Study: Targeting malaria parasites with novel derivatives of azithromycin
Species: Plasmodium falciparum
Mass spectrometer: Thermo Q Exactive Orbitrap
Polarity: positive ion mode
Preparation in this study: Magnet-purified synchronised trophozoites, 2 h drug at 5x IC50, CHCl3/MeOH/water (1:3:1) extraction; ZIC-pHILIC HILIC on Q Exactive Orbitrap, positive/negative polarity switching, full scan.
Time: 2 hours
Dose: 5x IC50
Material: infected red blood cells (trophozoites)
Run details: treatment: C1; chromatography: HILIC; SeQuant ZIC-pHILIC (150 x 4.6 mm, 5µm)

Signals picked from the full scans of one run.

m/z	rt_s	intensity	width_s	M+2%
257.247	290	2.8e5	7	-
171.113	291	3.9e5	64	-
214.091	293	3.5e5	62	-
822.558	294	2.2e5	22	-
212.095	298	6.5e6	66	-
234.077	303	4.5e5	84	-
166.050	306	3.2e5	53	-
615.403	310	2.6e5	26	-
316.321	326	5.4e5	75	-
369.351	329	2.2e5	39	-
288.289	330	1.0e6	73	-
289.293	341	2.2e5	49	-
151.096	348	3.9e5	33	-
123.055	381	5.3e5	7	-
298.097	381	3.9e5	7	4
530.282	381	2.3e5	7	-
174.149	382	1.0e6	6	-
476.250	382	5.0e5	6	-
210.079	386	8.3e6	9	5
232.061	386	4.4e5	9	4
526.884	395	2.5e5	127	-
168.946	411	4.3e5	126	-
274.910	423	2.9e5	131	-
318.900	423	2.3e5	134	-
144.138	429	2.8e5	105	-
149.023	441	8.8e5	13	16
195.065	441	4.4e5	9	-
223.096	441	2.3e5	95	-
144.982	443	2.4e5	16	-
195.123	443	2.3e5	13	-
431.311	444	2.1e6	12	-
497.307	446	2.3e5	4	-
409.298	447	4.9e5	6	-
723.474	447	2.4e5	4	-
453.343	448	1.9e8	6	4
470.370	448	4.5e7	6	5
475.325	448	2.8e7	6	5
249.157	448	2.4e6	6	-
362.241	448	1.0e6	6	-
113.334	448	7.6e5	6	-
